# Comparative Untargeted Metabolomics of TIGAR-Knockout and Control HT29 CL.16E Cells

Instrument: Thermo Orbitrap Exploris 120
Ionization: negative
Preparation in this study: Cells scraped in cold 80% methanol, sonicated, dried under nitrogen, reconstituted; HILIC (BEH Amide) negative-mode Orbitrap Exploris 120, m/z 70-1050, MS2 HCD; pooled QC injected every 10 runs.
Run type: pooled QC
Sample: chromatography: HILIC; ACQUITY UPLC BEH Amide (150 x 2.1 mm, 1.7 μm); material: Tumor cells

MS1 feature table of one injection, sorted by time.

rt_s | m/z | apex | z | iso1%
296 | 333.0682 | 8.8e4 | - | -
296 | 176.0111 | 7.9e4 | - | -
297 | 291.0294 | 5.9e5 | 1 | 9
297 | 375.0112 | 2.1e5 | - | -
297 | 321.0496 | 1.9e5 | - | -
297 | 176.8435 | 1.3e5 | - | -
297 | 180.8405 | 7.4e4 | - | -
297 | 217.0831 | 3.5e5 | - | -
297 | 324.0948 | 2.0e5 | 1 | 15
297 | 347.1024 | 7.8e4 | - | -
298 | 290.0454 | 2.3e5 | - | -
298 | 299.0999 | 2.2e5 | 1 | 15
298 | 174.9548 | 1.0e5 | - | -
298 | 182.9557 | 1.0e5 | - | -
298 | 244.0589 | 8.2e4 | - | -
298 | 239.0345 | 2.6e5 | - | -
298 | 166.9838 | 1.5e5 | - | -
298 | 266.0883 | 8.9e4 | - | -
298 | 229.0831 | 7.3e4 | - | -
299 | 196.0017 | 2.1e5 | - | -
299 | 178.9838 | 1.9e5 | - | -
299 | 155.9471 | 1.7e5 | - | -
299 | 173.9575 | 1.4e5 | - | -
299 | 156.9442 | 1.2e5 | - | -
299 | 232.9247 | 2.8e5 | - | -
299 | 195.9058 | 1.9e5 | - | -
299 | 174.0772 | 1.3e5 | - | -
299 | 156.0667 | 9.2e4 | - | -
299 | 256.9613 | 8.5e4 | - | -
299 | 196.9944 | 6.5e5 | - | -
299 | 365.0767 | 1.9e5 | 1 | 17
299 | 176.9427 | 1.3e5 | - | -
299 | 371.1042 | 8.3e4 | - | -
300 | 348.0243 | 8.1e4 | - | -
300 | 342.0369 | 7.2e4 | - | -
300 | 343.0688 | 1.4e5 | - | -
301 | 275.0750 | 1.1e5 | - | -
301 | 160.0377 | 1.1e5 | - | -
301 | 158.0460 | 7.2e4 | - | -
301 | 185.0567 | 2.2e5 | - | -
301 | 202.0358 | 7.7e4 | - | -
302 | 288.1202 | 3.1e5 | 1 | 14
302 | 374.0662 | 7.9e4 | - | -
302 | 243.0276 | 5.7e5 | 1 | 7
302 | 208.0204 | 1.2e5 | - | -
302 | 158.0095 | 2.8e5 | - | -
302 | 272.8833 | 2.1e5 | - | -
302 | 274.1045 | 1.7e5 | - | -
302 | 363.0497 | 1.5e5 | - | -
302 | 366.0527 | 9.8e4 | 1 | 32
302 | 274.9614 | 9.7e4 | - | -
302 | 375.0189 | 7.8e4 | - | -
303 | 344.0705 | 2.8e5 | - | -
303 | 359.0441 | 2.6e5 | - | -
303 | 223.0361 | 4.7e5 | 1 | 10
303 | 269.0417 | 1.7e5 | - | -
303 | 157.0256 | 8.7e4 | - | -
303 | 266.0048 | 7.9e4 | - | -
303 | 156.0780 | 6.9e4 | - | -
303 | 171.0412 | 5.1e5 | - | -
303 | 154.0147 | 1.8e5 | - | -
303 | 335.0752 | 9.7e4 | - | -
303 | 215.0674 | 8.1e4 | - | -
303 | 211.0340 | 7.7e4 | - | -
304 | 189.0516 | 9.1e4 | - | -
304 | 184.0018 | 4.9e5 | - | -
304 | 266.9400 | 4.3e5 | - | -
304 | 188.9626 | 4.1e5 | - | -
304 | 226.9962 | 3.5e5 | - | -
304 | 280.0206 | 2.9e5 | - | -
304 | 197.0568 | 2.4e5 | - | -
304 | 326.9069 | 2.3e5 | 1 | 16
304 | 160.0378 | 1.5e5 | - | -
304 | 248.9294 | 1.3e5 | - | -
304 | 339.0958 | 8.7e4 | - | -
304 | 182.0935 | 7.3e4 | - | -
304 | 350.0159 | 7.0e4 | - | -
304 | 351.0575 | 6.9e4 | - | -
304 | 331.0553 | 6.2e5 | 1 | 12
304 | 203.0674 | 5.4e5 | - | -
304 | 260.0711 | 3.8e5 | - | -
304 | 281.9843 | 2.2e5 | - | -
304 | 179.0463 | 2.1e5 | - | -
304 | 243.0624 | 2.0e5 | - | -
304 | 165.9604 | 1.9e5 | - | -
304 | 257.0068 | 1.5e5 | - | -
304 | 192.0337 | 1.5e5 | - | -
304 | 344.0317 | 1.3e5 | - | -
304 | 338.0662 | 1.3e5 | - | -
304 | 275.0885 | 1.1e5 | - | -
304 | 188.0020 | 1.0e5 | - | -
304 | 192.9909 | 9.4e4 | - | -
304 | 201.0518 | 7.7e4 | - | -
304 | 200.0564 | 7.0e4 | - | -
305 | 288.0659 | 4.8e5 | 1 | 18
305 | 252.0627 | 3.9e5 | 1 | 11
305 | 254.0784 | 3.8e5 | - | -
305 | 183.9709 | 3.8e5 | - | -
305 | 160.0074 | 2.7e5 | - | -
305 | 171.0064 | 2.2e5 | - | -
